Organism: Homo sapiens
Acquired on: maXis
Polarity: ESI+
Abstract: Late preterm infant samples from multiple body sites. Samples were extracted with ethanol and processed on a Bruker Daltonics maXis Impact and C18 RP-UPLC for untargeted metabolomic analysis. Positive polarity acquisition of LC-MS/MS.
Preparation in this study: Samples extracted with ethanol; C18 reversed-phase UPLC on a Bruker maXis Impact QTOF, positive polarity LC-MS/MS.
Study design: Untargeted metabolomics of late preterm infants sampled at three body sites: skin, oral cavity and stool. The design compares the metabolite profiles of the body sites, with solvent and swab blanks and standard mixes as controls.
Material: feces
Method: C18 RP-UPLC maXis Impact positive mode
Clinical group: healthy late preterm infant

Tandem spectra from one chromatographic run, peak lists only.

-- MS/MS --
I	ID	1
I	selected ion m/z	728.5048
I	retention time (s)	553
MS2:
117.0922[35]
157.1053[14]
157.1230[8]
175.1334[30]
186.1250[17]
233.1769[14]
313.1992[17]
331.2093[10]
389.2559[33]
390.2572[9]
447.2945[29]
505.3399[36]
563.3839[22]
621.4251[22]
679.4643[19]
724.9736[38]
725.5006[109]
725.8380[110]
726.1710[87]
726.5088[48]
726.8456[15]
728.5038[999]

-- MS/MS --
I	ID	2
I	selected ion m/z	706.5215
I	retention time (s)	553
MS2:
87.0451[419]
99.0812[289]
108.0868[663]
115.0766[455]
116.0807[76]
117.0919[999]
118.0955[57]
137.1076[277]
157.1235[519]
166.1299[172]
175.1340[725]
176.1374[72]
233.1757[355]
251.1854[76]
291.2199[112]
365.1372[578]
366.1444[146]
367.2736[80]
702.9642[403]
703.4614[219]
703.5356[141]
703.9663[83]

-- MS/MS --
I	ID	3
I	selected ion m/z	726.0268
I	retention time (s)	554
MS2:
115.0765[374]
117.0918[936]
157.1045[266]
157.1212[379]
175.1341[825]
186.1262[423]
215.1480[256]
233.1767[383]
313.2010[295]
331.2114[315]
389.2522[925]
438.2922[252]
447.2949[894]
448.2969[297]
467.3127[284]
505.3383[913]
506.3451[236]
563.3840[636]
621.4242[565]
679.4634[619]
723.4879[724]
724.4778[999]

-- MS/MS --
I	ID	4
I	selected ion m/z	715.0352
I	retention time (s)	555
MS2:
81.0324[143]
99.0811[219]
108.0871[150]
115.0760[426]
117.0918[999]
157.1040[195]
157.1233[290]
175.1342[750]
186.1243[244]
233.1773[326]
255.1584[139]
313.1982[310]
331.2128[194]
371.2408[138]
389.2528[611]
447.2944[579]
505.3381[585]
506.3395[184]
563.3813[448]
564.3815[137]
621.4223[394]
679.4617[304]

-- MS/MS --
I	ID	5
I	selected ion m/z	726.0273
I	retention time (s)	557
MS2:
115.0757[514]
117.0915[900]
157.1057[401]
157.1207[367]
175.1335[786]
186.1257[476]
233.1748[619]
313.1971[399]
331.2125[280]
389.2545[869]
409.2694[317]
438.2925[309]
445.2805[379]
447.2986[686]
505.3387[751]
506.3436[317]
525.3514[320]
563.3798[806]
621.4248[695]
679.4622[548]
723.4841[999]
724.4784[728]

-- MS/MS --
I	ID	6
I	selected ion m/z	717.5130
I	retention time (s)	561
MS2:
115.0768[253]
117.0919[262]
157.1037[137]
175.1325[208]
186.1253[143]
262.2532[136]
380.2492[150]
389.2501[231]
409.2714[187]
438.2917[259]
447.2951[272]
467.3133[265]
496.3363[186]
505.3387[253]
525.3530[156]
554.3756[139]
563.3774[164]
621.4204[149]
679.4675[143]
713.9802[999]
714.4840[653]
714.9860[250]

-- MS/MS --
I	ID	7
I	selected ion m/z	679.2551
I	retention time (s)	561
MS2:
337.1056[459]
338.1094[82]
365.1378[999]
366.1411[209]
677.4734[47]

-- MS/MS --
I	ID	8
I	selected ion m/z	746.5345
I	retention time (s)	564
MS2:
99.0811[268]
115.0761[261]
117.0919[999]
157.1052[401]
157.1220[304]
175.1339[877]
186.1235[303]
233.1751[578]
313.2008[284]
331.2113[415]
371.2425[192]
389.2531[639]
390.2562[178]
447.2958[795]
448.2982[180]
505.3368[649]
506.3388[195]
563.3796[660]
564.3875[181]
621.4236[505]
679.4631[440]
737.5062[289]

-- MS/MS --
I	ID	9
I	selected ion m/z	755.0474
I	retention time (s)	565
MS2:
115.0769[284]
117.0917[999]
157.1055[374]
157.1226[305]
175.1330[915]
186.1257[679]
215.1462[291]
233.1758[614]
291.2188[232]
313.1997[389]
331.2122[317]
389.2522[855]
447.2956[838]
505.3368[773]
506.3388[274]
563.3776[756]
621.4196[768]
679.4640[522]
680.4678[232]
737.5061[620]
751.5199[232]
753.4875[275]

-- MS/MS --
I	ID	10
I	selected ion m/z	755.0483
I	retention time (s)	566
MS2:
99.0810[290]
115.0773[259]
117.0918[999]
157.1028[452]
157.1253[234]
175.1339[732]
184.0726[205]
186.1257[465]
233.1757[524]
313.2013[227]
331.2102[273]
371.2425[209]
389.2529[657]
447.2948[806]
448.2971[250]
505.3367[873]
506.3418[193]
563.3809[668]
621.4177[468]
622.4252[210]
679.4617[599]
737.5063[321]

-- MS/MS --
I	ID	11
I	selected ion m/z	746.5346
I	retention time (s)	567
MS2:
99.0812[223]
108.0869[199]
115.0760[582]
117.0915[999]
157.1047[296]
157.1219[288]
175.1335[802]
186.1245[294]
233.1753[471]
313.1992[326]
331.2117[253]
371.2412[231]
387.2366[196]
389.2529[712]
445.2801[219]
447.2957[917]
505.3376[673]
563.3798[640]
621.4230[520]
622.4260[200]
679.4635[412]
737.5052[418]

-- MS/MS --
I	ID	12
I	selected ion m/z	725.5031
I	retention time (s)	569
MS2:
87.0462[35]
117.0913[97]
157.1234[40]
175.1353[44]
186.1253[36]
389.2512[64]
409.2646[43]
438.2917[69]
438.7928[40]
447.2945[67]
467.3150[77]
496.3338[58]
496.8331[36]
505.3401[55]
525.3574[49]
554.3751[36]
563.3879[46]
621.4236[46]
679.4601[47]
722.4988[45]
723.4843[92]
725.5034[999]

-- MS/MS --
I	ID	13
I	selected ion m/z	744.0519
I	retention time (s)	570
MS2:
115.0762[785]
117.0917[614]
157.1061[232]
157.1229[159]
175.1340[544]
233.1760[228]
313.2008[215]
331.2109[188]
387.2364[337]
389.2530[387]
445.2799[255]
447.2944[543]
503.3212[267]
505.3361[419]
506.3401[161]
561.3696[174]
563.3798[349]
619.4113[189]
621.4210[302]
679.4630[287]
737.5082[247]
742.5023[999]

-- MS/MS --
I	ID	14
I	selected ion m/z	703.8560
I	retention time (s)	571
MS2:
87.0453[208]
99.0821[99]
108.0871[162]
115.0758[195]
117.0924[558]
157.1237[166]
175.1336[364]
184.0737[71]
233.1769[117]
238.2536[136]
250.2547[579]
251.2576[134]
264.2684[121]
365.0881[72]
365.1386[999]
366.1405[220]
492.4839[76]
504.4793[188]
505.4838[86]
522.4936[108]
701.4321[121]
701.5095[69]

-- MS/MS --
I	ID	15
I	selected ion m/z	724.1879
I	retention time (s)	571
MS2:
87.0457[499]
99.0818[327]
117.0916[609]
157.1223[400]
175.1340[649]
186.1277[445]
203.0930[308]
380.2479[646]
389.2541[517]
409.2701[573]
438.2924[598]
438.8008[366]
447.2978[570]
467.3092[604]
496.3396[720]
496.8355[316]
563.3877[319]
621.4286[424]
679.4640[600]
720.4939[588]
720.9929[999]
721.5039[737]

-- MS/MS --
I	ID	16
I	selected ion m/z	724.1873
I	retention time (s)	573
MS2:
87.0447[643]
99.0821[383]
117.0911[999]
157.1216[554]
175.1347[425]
232.1159[396]
233.1767[354]
351.2272[377]
380.2499[413]
389.2486[430]
409.2654[430]
438.2957[537]
447.3012[421]
467.3104[445]
467.8099[387]
505.3409[481]
563.3862[405]
621.4191[523]
679.4679[685]
720.4799[414]
720.9803[535]
721.5191[410]

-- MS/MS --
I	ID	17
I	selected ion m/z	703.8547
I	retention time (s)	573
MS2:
59.0542[37]
87.0462[70]
99.0821[76]
108.0870[71]
115.0754[161]
117.0919[392]
157.1237[94]
158.1300[46]
175.1319[201]
184.0736[117]
233.1765[94]
250.2532[224]
264.2700[114]
337.1028[54]
365.1367[999]
366.1389[108]
492.4744[64]
493.4827[40]
504.4795[90]
522.4935[70]
701.4441[92]
701.5139[97]

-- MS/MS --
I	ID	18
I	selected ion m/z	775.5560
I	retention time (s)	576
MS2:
99.0813[264]
115.0764[331]
117.0914[999]
157.1062[270]
157.1228[340]
175.1333[821]
186.1239[339]
233.1759[441]
313.1993[201]
331.2113[240]
389.2523[711]
447.2949[841]
448.2957[191]
505.3384[680]
506.3395[253]
563.3791[663]
564.3812[210]
621.4226[463]
622.4225[214]
679.4642[438]
680.4662[193]
737.5033[381]

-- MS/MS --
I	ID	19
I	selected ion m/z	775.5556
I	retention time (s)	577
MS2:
99.0807[252]
115.0766[340]
117.0918[999]
157.1049[375]
157.1218[339]
175.1335[799]
186.1240[310]
233.1753[404]
313.2000[186]
331.2118[245]
389.2543[641]
445.2779[181]
447.2961[867]
448.2993[163]
505.3386[612]
506.3407[170]
563.3803[577]
621.4201[501]
622.4268[220]
679.4627[411]
680.4679[220]
737.5061[379]

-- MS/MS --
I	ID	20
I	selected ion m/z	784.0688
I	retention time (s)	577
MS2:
99.0815[241]
115.0758[295]
117.0911[999]
157.1048[402]
157.1220[370]
175.1333[783]
186.1244[604]
215.1449[288]
233.1750[548]
313.2004[238]
331.2094[252]
389.2534[769]
447.2945[794]
448.2991[229]
505.3351[738]
506.3432[292]
563.3792[786]
621.4230[688]
679.4630[607]
680.4638[214]
737.5077[436]
738.5136[268]

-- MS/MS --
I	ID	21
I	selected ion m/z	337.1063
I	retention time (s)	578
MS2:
335.1841[55]
337.1057[999]

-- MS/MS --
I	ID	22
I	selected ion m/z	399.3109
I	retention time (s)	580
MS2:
105.0335[45]
115.9646[51]
117.9600[99]
133.9763[45]
147.1164[55]
337.1077[36]
379.3209[35]
396.4603[149]
397.2927[45]
399.3110[999]

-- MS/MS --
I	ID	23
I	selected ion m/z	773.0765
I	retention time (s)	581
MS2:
99.0809[217]
115.0760[629]
117.0917[839]
157.1051[304]
157.1228[300]
175.1331[563]
186.1252[283]
233.1744[379]
313.2009[231]
331.2117[262]
387.2390[213]
389.2542[540]
445.2799[280]
447.2955[739]
503.3219[254]
505.3401[526]
561.3600[244]
563.3774[445]
621.4226[424]
679.4644[499]
737.5063[334]
771.5221[999]

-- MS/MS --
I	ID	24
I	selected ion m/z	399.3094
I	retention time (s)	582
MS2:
105.0340[45]
115.9635[107]
116.9748[71]
133.9755[63]
396.4594[88]
397.2927[42]
397.4632[54]
399.3092[999]

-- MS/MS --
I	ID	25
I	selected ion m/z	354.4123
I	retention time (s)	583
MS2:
115.9644[74]
352.2206[47]
354.4116[999]

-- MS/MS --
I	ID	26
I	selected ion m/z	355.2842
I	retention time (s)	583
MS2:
352.2192[60]
355.2840[999]

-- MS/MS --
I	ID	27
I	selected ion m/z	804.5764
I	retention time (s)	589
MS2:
99.0806[334]
115.0752[501]
117.0914[993]
157.1061[292]
157.1215[467]
175.1339[999]
186.1256[381]
233.1759[518]
291.2195[237]
313.1989[245]
331.2098[345]
389.2520[759]
447.2951[852]
505.3378[838]
506.3377[288]
563.3795[788]
621.4208[675]
622.4220[283]
679.4651[595]
737.5063[484]
738.5073[211]
795.5511[293]

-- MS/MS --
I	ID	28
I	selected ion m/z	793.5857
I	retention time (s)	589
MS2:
87.0447[285]
99.0811[200]
101.0967[95]
108.0866[767]
115.0757[332]
117.0912[999]
118.0949[127]
137.1075[266]
157.1226[400]
166.1270[205]
175.1343[740]
176.1391[98]
195.1513[53]
204.1510[61]
231.1587[55]
233.1753[474]
234.1781[87]
291.2191[159]
309.2296[102]
367.2698[161]
425.3096[105]
483.3518[62]

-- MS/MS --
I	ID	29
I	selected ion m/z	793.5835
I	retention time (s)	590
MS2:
87.0444[335]
99.0809[331]
108.0860[770]
115.0758[447]
117.0915[999]
118.0961[87]
137.1071[359]
157.1231[471]
159.1398[112]
166.1284[280]
173.1179[79]
175.1331[878]
176.1375[133]
204.1553[78]
233.1747[379]
234.1774[73]
251.1872[77]
291.2196[128]
309.2305[134]
349.2593[72]
367.2672[182]
425.3134[81]

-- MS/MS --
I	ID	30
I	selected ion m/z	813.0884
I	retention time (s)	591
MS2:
115.0768[408]
117.0907[999]
157.1048[378]
157.1232[386]
175.1337[853]
186.1239[532]
215.1453[338]
233.1752[566]
331.2107[304]
389.2534[790]
447.2929[848]
448.2980[261]
505.3374[840]
563.3797[894]
564.3846[239]
621.4203[770]
622.4208[300]
679.4625[715]
680.4700[290]
737.5092[605]
738.5084[264]
795.5482[422]
